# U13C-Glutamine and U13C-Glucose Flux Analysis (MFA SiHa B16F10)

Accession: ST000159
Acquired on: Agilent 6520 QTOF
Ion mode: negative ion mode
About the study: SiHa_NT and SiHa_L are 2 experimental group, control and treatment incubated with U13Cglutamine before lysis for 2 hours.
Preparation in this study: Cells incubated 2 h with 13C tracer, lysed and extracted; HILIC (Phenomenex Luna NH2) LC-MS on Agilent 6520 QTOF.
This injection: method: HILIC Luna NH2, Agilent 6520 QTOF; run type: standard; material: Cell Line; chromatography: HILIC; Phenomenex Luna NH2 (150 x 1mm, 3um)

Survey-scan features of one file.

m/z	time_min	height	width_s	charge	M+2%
446.265	27.50	1.6e3	16	-	-
449.283	27.50	1.5e3	31	-	-
325.189	27.50	1.3e3	26	-	-
254.029	27.50	1.2e3	37	-	-
487.278	27.50	1.1e3	10	-	-
249.093	27.50	9.9e2	12	-	-
270.944	27.50	9.8e2	11	-	-
217.106	27.51	1.4e3	44	-	-
349.083	27.51	1.1e3	20	-	-
348.159	27.51	1.1e3	18	-	-
351.107	27.51	1.0e3	5	-	-
703.387	27.51	9.7e2	11	-	-
494.295	27.53	1.4e3	9	-	-
510.299	27.53	1.0e3	8	-	-
202.059	27.55	2.0e3	73	-	-
347.099	27.55	1.8e3	16	-	-
521.115	27.55	1.5e3	26	-	-
546.122	27.55	1.2e3	13	-	-
649.383	27.55	1.1e3	21	-	-
791.408	27.55	9.6e2	9	-	-
235.118	27.56	1.4e3	36	-	-
418.249	27.58	2.0e3	43	-	-
258.926	27.58	1.9e3	46	-	-
490.291	27.58	1.1e3	17	-	-
249.039	27.58	1.1e3	18	-	-
553.335	27.58	1.0e3	10	-	-
263.110	27.60	1.8e3	27	-	-
234.082	27.60	1.3e3	14	-	-
379.248	27.60	1.2e3	11	-	-
539.158	27.60	1.1e3	15	-	-
520.117	27.61	1.4e3	20	-	-
497.287	27.61	1.1e3	15	-	-
700.385	27.61	1.0e3	16	-	-
223.035	27.63	9.8e2	20	-	-
277.128	27.65	2.2e3	44	-	-
334.151	27.65	2.1e3	43	-	-
527.332	27.65	1.1e3	15	-	-
956.968	27.65	1.1e3	5	-	-
195.041	27.66	2.4e3	19	-	-
476.293	27.66	1.4e3	22	-	-
